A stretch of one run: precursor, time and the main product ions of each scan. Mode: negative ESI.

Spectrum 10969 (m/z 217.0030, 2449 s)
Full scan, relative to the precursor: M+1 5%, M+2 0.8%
**Dominant (over 20%)** 59.0133	174.9926
**Intermediate (5 to 20%)** 217.0030

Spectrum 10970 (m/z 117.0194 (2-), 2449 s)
**Dominant (over 20%)** 73.0291	117.0194
**Intermediate (5 to 20%)** 99.0088

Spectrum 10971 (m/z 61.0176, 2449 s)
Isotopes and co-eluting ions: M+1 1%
**Dominant (over 20%)** 61.0176
**Intermediate (5 to 20%)** 60.9881
**Minor (up to 5%)** 60.9926

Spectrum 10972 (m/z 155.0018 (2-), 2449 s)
**Dominant (over 20%)** 59.0132	72.9928	76.2811	79.1657	80.0399	80.0423	81.1634	86.8904	91.6327	95.0504	97.6387	172.9582	173.3371	173.6852

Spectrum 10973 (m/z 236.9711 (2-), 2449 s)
**Dominant (over 20%)** 59.0133
**Intermediate (5 to 20%)** 133.9681	177.9582	194.9821

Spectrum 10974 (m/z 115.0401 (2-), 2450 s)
**Dominant (over 20%)** 71.0135	71.0498	115.0401
**Intermediate (5 to 20%)** 59.0133	97.0295

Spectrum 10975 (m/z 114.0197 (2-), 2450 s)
**Dominant (over 20%)** 96.0091	114.0196
**Intermediate (5 to 20%)** 52.0186	72.0087	72.9928	95.7283	111.7364	123.4091	130.9793
**Minor (up to 5%)** 89.9880	91.6326	92.8288	94.5824	98.1923

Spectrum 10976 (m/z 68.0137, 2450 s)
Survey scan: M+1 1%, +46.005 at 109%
**Dominant (over 20%)** 50.0030	68.0137

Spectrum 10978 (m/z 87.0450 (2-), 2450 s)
**Dominant (over 20%)** 87.0450
**Minor (up to 5%)** 51.7903	54.2983	80.6894	81.0838	91.0601	104.7625

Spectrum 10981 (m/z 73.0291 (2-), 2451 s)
**Dominant (over 20%)** 73.0291
**Minor (up to 5%)** 53.8567	58.1543	60.9413	61.7994	64.2546	66.4402	77.3845

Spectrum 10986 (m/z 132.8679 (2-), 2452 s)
**Dominant (over 20%)** 71.0135	115.0037	132.8680
**Intermediate (5 to 20%)** 72.9928	89.0243

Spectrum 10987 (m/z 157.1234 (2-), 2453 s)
**Dominant (over 20%)** 157.1235
**Intermediate (5 to 20%)** 75.0083	113.0974	139.0767
**Minor (up to 5%)** 59.0132	69.3932	88.0049	92.5420	97.0659	113.0608	118.5492	127.2852	153.5018	177.7483

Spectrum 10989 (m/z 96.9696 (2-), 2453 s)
**Dominant (over 20%)** 78.9588	96.9696

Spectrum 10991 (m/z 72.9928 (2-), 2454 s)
**Dominant (over 20%)** 72.9928
**Minor (up to 5%)** 50.2927	53.2361	53.2578	55.3309	55.9224	77.9639	78.2429

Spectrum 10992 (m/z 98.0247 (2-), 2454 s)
**Dominant (over 20%)** 98.0247
**Minor (up to 5%)** 63.4002	72.2923	72.6543	72.9652	87.8302	91.6323	94.6384	102.1188

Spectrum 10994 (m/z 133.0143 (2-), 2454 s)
**Dominant (over 20%)** 71.0135	115.0037	133.0144
**Intermediate (5 to 20%)** 72.9927	89.0242

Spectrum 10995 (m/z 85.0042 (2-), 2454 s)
**Dominant (over 20%)** 85.0042
**Intermediate (5 to 20%)** 57.9928
**Minor (up to 5%)** 52.6102	52.8499	55.1502	57.0013	57.1712	72.1565	76.8334	82.1947	92.0541	95.8247

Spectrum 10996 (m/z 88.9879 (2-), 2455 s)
**Dominant (over 20%)** 59.0133	60.9926	88.9880
**Intermediate (5 to 20%)** 74.2628	76.4986	76.9595	91.6328	108.7615
**Minor (up to 5%)** 56.3366	62.4970	74.5069	76.5771	103.2347	104.7590

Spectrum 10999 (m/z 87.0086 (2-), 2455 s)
**Dominant (over 20%)** 87.0086
**Intermediate (5 to 20%)** 50.0950	53.1658	61.5246	61.7728	67.4963	68.7773	69.1551	85.2465	103.3059

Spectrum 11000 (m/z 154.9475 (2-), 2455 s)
**Dominant (over 20%)** 154.9475
**Minor (up to 5%)** 59.0132	63.7743	72.9927	99.1663	110.2976	111.0452	113.0611	114.7873	131.9844	145.7950	147.3847	169.2321	172.9582

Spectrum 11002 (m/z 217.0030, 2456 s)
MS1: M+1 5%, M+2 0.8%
**Dominant (over 20%)** 59.0133	174.9926
**Intermediate (5 to 20%)** 217.0033

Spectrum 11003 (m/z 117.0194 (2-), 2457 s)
**Dominant (over 20%)** 73.0291	117.0194
**Intermediate (5 to 20%)** 99.0088

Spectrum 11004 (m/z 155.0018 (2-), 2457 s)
**Dominant (over 20%)** 58.6603	59.0133	62.8892	72.9928	74.0382	78.9588	82.0411	92.9240	99.4040	111.0813	113.0609	126.6010	131.1503	172.9583

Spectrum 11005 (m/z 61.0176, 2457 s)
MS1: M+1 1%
**Dominant (over 20%)** 61.0176
**Intermediate (5 to 20%)** 60.9881
**Minor (up to 5%)** 60.9926

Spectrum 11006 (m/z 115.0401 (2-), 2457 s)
**Dominant (over 20%)** 71.0498	115.0401
**Intermediate (5 to 20%)** 59.0133	71.0134	97.0295

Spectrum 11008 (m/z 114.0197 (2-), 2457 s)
**Dominant (over 20%)** 72.0087	72.9928	96.0091	114.0198
**Intermediate (5 to 20%)** 52.0186	115.7368	122.2497
**Minor (up to 5%)** 51.8091	52.4784	59.1316	73.1778	95.4980	97.0878	116.8320

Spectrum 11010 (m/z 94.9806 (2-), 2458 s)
**Dominant (over 20%)** 76.9697	94.9806

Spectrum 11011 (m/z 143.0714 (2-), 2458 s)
**Dominant (over 20%)** 59.0132	83.0501	99.0815	125.0610	143.0715
**Intermediate (5 to 20%)** 57.0340	73.0290	87.0089	96.0826	97.0659	99.0453
**Minor (up to 5%)** 71.0498	101.3520	109.6724

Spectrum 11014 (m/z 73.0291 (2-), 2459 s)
**Dominant (over 20%)** 73.0291
**Minor (up to 5%)** 57.6253	57.9803	67.9999	70.3535	81.4038	83.2816	87.9821	88.5273

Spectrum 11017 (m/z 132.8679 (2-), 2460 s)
**Dominant (over 20%)** 71.0135	115.0037	132.8680
**Intermediate (5 to 20%)** 72.9927	89.0243

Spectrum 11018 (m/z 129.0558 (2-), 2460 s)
**Dominant (over 20%)** 57.0340	59.0133	85.0293	85.0657	111.0453	129.0558
**Intermediate (5 to 20%)** 58.0407	75.0021	83.0500	103.7784	148.5515
**Minor (up to 5%)** 76.7799	94.8609	105.7117

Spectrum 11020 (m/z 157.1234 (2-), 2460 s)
**Dominant (over 20%)** 157.1235
**Intermediate (5 to 20%)** 75.0083	97.0658	113.0972	139.0764
**Minor (up to 5%)** 59.0132	91.6312	91.6337	95.0502	113.0607	114.9890	134.2431	142.6333	143.0625

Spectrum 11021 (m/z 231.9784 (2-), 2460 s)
**Dominant (over 20%)** 59.0133
**Intermediate (5 to 20%)** 187.9887

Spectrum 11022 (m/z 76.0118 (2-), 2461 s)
**Dominant (over 20%)** 76.0118
**Minor (up to 5%)** 51.1609	56.3331	62.9808	72.3959	74.0252	77.7059	80.0610

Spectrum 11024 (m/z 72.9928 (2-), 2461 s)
**Dominant (over 20%)** 72.9928
**Minor (up to 5%)** 53.0636	54.9216	59.4563	64.3551	64.7841	65.0845	65.8674	66.0756	75.7094	83.0804

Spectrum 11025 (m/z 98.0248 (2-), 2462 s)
**Dominant (over 20%)** 98.0248
**Minor (up to 5%)** 55.9273	57.1462	71.0136	80.9640	82.9159	84.5683	91.6337	99.9666	110.1818	117.5223

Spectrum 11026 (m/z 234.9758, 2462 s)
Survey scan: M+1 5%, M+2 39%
**Dominant (over 20%)** 59.0133
**Intermediate (5 to 20%)** 131.9728	175.9627

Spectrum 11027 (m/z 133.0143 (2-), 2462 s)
**Dominant (over 20%)** 71.0135	115.0037	133.0143
**Intermediate (5 to 20%)** 72.9928	89.0243

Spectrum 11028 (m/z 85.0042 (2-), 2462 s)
**Dominant (over 20%)** 85.0042
**Intermediate (5 to 20%)** 57.9928
**Minor (up to 5%)** 58.4650	62.2936	64.4741	66.3709	66.4310	91.2210	96.7852

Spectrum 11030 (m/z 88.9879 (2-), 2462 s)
**Dominant (over 20%)** 59.0133	60.9926	88.9880
**Intermediate (5 to 20%)** 97.1305
**Minor (up to 5%)** 50.5465	53.5667	67.1734	68.4232	71.0135

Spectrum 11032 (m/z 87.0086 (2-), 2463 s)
**Dominant (over 20%)** 87.0086
**Intermediate (5 to 20%)** 52.5072	53.3712	56.5449	65.4165	65.8165	67.5492	69.2632	73.3861	74.3713	83.2052	98.0695

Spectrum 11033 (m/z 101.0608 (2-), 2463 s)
**Dominant (over 20%)** 57.0340	101.0608
**Intermediate (5 to 20%)** 68.9978
**Minor (up to 5%)** 50.2928	56.0435	60.9173	63.6906	66.8734	67.2744	84.7867	91.2423	96.1601	97.8549	118.8377

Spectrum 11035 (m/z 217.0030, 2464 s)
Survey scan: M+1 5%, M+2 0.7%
**Dominant (over 20%)** 59.0133	174.9926
**Intermediate (5 to 20%)** 217.0031

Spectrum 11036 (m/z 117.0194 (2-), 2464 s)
**Dominant (over 20%)** 73.0291	117.0194
**Intermediate (5 to 20%)** 99.0087

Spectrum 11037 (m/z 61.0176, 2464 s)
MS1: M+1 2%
**Dominant (over 20%)** 61.0176
**Intermediate (5 to 20%)** 60.9881
**Minor (up to 5%)** 60.9926

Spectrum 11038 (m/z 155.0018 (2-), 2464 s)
**Dominant (over 20%)** 59.0132	72.9927	91.6338	93.4537	95.9697	96.0438	105.1216	105.5219	111.0814	111.9136	113.0608	149.4834	170.2620	172.9580

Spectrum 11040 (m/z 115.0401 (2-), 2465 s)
**Dominant (over 20%)** 71.0499	115.0402
**Intermediate (5 to 20%)** 59.0133	71.0134	97.0294

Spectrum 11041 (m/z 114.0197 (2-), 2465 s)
**Dominant (over 20%)** 72.9927	96.0091	114.0199
**Intermediate (5 to 20%)** 52.0186	72.0087	129.4581
**Minor (up to 5%)** 61.9593	68.5736	88.7445	92.2225	110.8068	121.7441

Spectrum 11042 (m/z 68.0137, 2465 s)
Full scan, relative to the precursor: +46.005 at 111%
**Dominant (over 20%)** 50.0030	68.0138

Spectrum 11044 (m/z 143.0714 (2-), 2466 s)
**Dominant (over 20%)** 59.0133	83.0500	99.0816	125.0610	143.0715
**Intermediate (5 to 20%)** 57.0340	71.0498	73.0291	88.2651	97.0657	99.0453	133.4855	146.3885	163.0303

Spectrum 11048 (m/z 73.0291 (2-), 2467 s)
**Dominant (over 20%)** 73.0291
**Minor (up to 5%)** 51.7071	53.6437	56.7509	57.7508	63.3062	68.4837	69.6187	77.8730

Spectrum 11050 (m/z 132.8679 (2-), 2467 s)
**Dominant (over 20%)** 71.0135	115.0038	132.8680
**Intermediate (5 to 20%)** 72.9928	89.0243

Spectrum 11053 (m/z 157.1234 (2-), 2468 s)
**Dominant (over 20%)** 157.1235
**Intermediate (5 to 20%)** 97.0658	113.0972	139.0766
**Minor (up to 5%)** 57.0340	59.0133	73.0292	75.0084	90.3038	91.6328	111.0814	112.9227	113.0608	175.9142

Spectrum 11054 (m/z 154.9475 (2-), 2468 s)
**Dominant (over 20%)** 154.9476
**Minor (up to 5%)** 59.0132	72.9927	77.1585	81.8197	84.8530	102.6350	113.0609	115.6699	119.0813	119.6174	120.7333	137.3112	172.9579

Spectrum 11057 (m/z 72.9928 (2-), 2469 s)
**Dominant (over 20%)** 72.9928
**Minor (up to 5%)** 51.2866	60.5552	63.7876	70.5390	79.0239	81.9583	83.0074	85.6601

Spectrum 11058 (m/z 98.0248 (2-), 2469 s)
**Dominant (over 20%)** 98.0248
**Minor (up to 5%)** 55.4616	57.9459	58.4909	68.7459	72.5813	72.9036	83.3888	88.0207	88.5904	91.6318	91.6342	92.5090	100.1559

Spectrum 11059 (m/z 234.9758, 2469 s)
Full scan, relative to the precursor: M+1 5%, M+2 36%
**Dominant (over 20%)** 59.0133
**Intermediate (5 to 20%)** 131.9728	175.9625

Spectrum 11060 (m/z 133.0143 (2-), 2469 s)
**Dominant (over 20%)** 71.0135	115.0037	133.0143
**Intermediate (5 to 20%)** 72.9928	89.0242

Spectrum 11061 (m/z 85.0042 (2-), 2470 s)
**Dominant (over 20%)** 85.0042
**Intermediate (5 to 20%)** 57.9928
**Minor (up to 5%)** 56.1228	56.5100	59.6255	66.9397	89.8586	96.8778

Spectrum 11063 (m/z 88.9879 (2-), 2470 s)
**Dominant (over 20%)** 59.0133	60.9926	88.9879
**Intermediate (5 to 20%)** 72.5444
**Minor (up to 5%)** 54.0632	57.0668	64.7936	80.8686	99.5108

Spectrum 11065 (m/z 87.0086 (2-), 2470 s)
**Dominant (over 20%)** 87.0086
**Intermediate (5 to 20%)** 53.1701	54.0142	58.5335	58.8322	64.3206	82.7348	97.3738	99.4251

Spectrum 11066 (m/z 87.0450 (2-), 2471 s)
**Dominant (over 20%)** 87.0449
**Intermediate (5 to 20%)** 62.6204	92.3737
**Minor (up to 5%)** 50.7509	52.6785	52.8465	67.8853	71.5417	75.5547

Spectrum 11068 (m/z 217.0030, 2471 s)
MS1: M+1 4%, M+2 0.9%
**Dominant (over 20%)** 59.0133	174.9926
**Intermediate (5 to 20%)** 217.0031

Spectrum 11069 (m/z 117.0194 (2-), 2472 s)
**Dominant (over 20%)** 73.0291	117.0194
**Intermediate (5 to 20%)** 99.0088

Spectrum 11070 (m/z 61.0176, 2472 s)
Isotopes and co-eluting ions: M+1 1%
**Dominant (over 20%)** 61.0176
**Intermediate (5 to 20%)** 60.9881
**Minor (up to 5%)** 60.9926

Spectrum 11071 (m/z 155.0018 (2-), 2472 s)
**Dominant (over 20%)** 59.0132	61.3212	63.9140	76.5907	87.7061	87.9699	91.6339	94.2189	100.5514	133.5814	137.0612	159.9591	172.4788	172.9582

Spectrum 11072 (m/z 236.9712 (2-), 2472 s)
**Dominant (over 20%)** 59.0133
**Intermediate (5 to 20%)** 133.9682	177.9579	194.9818

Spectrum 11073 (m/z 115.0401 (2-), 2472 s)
**Dominant (over 20%)** 71.0498	115.0401
**Intermediate (5 to 20%)** 59.0133	71.0135	97.0295
**Minor (up to 5%)** 91.6329

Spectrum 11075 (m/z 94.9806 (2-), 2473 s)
**Dominant (over 20%)** 76.9697	94.9806

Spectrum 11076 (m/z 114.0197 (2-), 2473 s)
**Dominant (over 20%)** 72.9928	96.0091	114.0197
**Intermediate (5 to 20%)** 52.0186	65.5772	72.0088
**Minor (up to 5%)** 71.5850	71.8375	76.4450	91.5926	93.1512	93.7607	121.3925	129.8141

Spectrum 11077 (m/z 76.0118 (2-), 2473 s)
**Dominant (over 20%)** 76.0118
**Minor (up to 5%)** 52.3789	56.3348	60.5113	66.8876	68.4861	71.1108	73.6658	73.9961	74.4513

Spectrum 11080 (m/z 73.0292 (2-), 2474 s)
**Dominant (over 20%)** 73.0291
**Minor (up to 5%)** 50.8720	57.3222	62.1715	67.8387	67.8670	85.5511	89.2983

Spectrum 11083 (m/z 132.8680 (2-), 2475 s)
**Dominant (over 20%)** 71.0135	115.0038	132.8680
**Intermediate (5 to 20%)** 72.9928	89.0243

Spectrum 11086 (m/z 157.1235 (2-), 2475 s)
**Dominant (over 20%)** 157.1235
**Intermediate (5 to 20%)** 59.0133	75.0084	97.0657	113.0972	139.0765
**Minor (up to 5%)** 57.0340	71.2708	91.6332	111.0816	113.0608	117.0466	127.8864	141.9144

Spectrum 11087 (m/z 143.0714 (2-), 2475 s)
**Dominant (over 20%)** 59.0133	83.0500	99.0817	125.0610	143.0715
**Intermediate (5 to 20%)** 57.0340	73.0291	97.0658	99.0451
**Minor (up to 5%)** 58.1311	71.0499	74.6012	87.0088	89.1682

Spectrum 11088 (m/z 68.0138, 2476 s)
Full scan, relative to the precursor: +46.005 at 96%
**Dominant (over 20%)** 50.0030	68.0137

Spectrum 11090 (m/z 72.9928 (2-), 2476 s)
**Dominant (over 20%)** 72.9928
**Minor (up to 5%)** 50.5091	50.6835	53.8644	69.8453	78.2708	78.5569	78.9486	79.2860	84.3321

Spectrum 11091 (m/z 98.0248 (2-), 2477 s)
**Dominant (over 20%)** 98.0248
**Minor (up to 5%)** 53.2657	55.8688	58.4569	65.3119	65.6318	67.8971	84.4850	91.6326	99.7356	100.7473	105.6001	117.2907	119.0235

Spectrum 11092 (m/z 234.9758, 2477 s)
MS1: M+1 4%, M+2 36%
**Dominant (over 20%)** 59.0133
**Intermediate (5 to 20%)** 131.9729	175.9626

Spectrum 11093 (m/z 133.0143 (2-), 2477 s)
**Dominant (over 20%)** 71.0135	115.0038	133.0144
**Intermediate (5 to 20%)** 72.9928	89.0243

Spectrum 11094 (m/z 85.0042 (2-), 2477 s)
**Dominant (over 20%)** 85.0042
**Intermediate (5 to 20%)** 57.9929
**Minor (up to 5%)** 56.3438	65.1242	68.6734	73.2690	78.2954	79.8943	88.7301	90.5206

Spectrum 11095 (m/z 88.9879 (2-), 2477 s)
**Dominant (over 20%)** 59.0133	60.9926	88.9880
**Intermediate (5 to 20%)** 91.6323
**Minor (up to 5%)** 54.3184	56.6781	76.8976	77.0888	84.7207

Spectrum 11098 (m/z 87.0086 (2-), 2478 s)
**Dominant (over 20%)** 87.0086
**Intermediate (5 to 20%)** 51.8899	102.6993

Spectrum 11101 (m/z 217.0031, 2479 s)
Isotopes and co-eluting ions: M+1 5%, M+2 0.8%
**Dominant (over 20%)** 59.0133	174.9926
**Intermediate (5 to 20%)** 217.0033

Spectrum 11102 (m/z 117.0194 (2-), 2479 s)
**Dominant (over 20%)** 73.0292	117.0194
**Intermediate (5 to 20%)** 99.0088

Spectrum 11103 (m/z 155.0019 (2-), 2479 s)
**Dominant (over 20%)** 71.0473	72.9927	77.4711	91.3391	101.2308	104.9210	111.0817	119.2993	119.3812	120.4433	128.0180	136.9368	147.7495	172.9580

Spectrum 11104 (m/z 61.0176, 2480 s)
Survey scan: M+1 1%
**Dominant (over 20%)** 61.0176
**Intermediate (5 to 20%)** 60.9881
**Minor (up to 5%)** 60.9926

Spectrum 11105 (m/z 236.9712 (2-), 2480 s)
**Dominant (over 20%)** 59.0133
**Intermediate (5 to 20%)** 133.9684	194.9818
**Minor (up to 5%)** 177.9581

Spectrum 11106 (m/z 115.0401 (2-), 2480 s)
**Dominant (over 20%)** 71.0498	115.0401
**Intermediate (5 to 20%)** 59.0133	71.0135	91.6336	97.0296

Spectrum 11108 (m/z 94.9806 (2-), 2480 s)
**Dominant (over 20%)** 76.9698	94.9806

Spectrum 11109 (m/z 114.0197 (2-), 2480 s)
**Dominant (over 20%)** 72.9927	96.0091	114.0198
**Intermediate (5 to 20%)** 52.0186	72.0087	104.3239
**Minor (up to 5%)** 57.9820	58.1954	78.0368	90.3644	100.5485	104.4971	122.9449	125.9619

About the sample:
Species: Mus musculus
MS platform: Thermo Exactive Plus Orbitrap
Preparation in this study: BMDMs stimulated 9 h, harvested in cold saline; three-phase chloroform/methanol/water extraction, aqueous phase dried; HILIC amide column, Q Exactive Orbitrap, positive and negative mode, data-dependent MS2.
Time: 9 h
Treatment: LPS
Method: HILIC, negative mode
Genotype: wild type
Material: bone marrow-derived macrophages
Data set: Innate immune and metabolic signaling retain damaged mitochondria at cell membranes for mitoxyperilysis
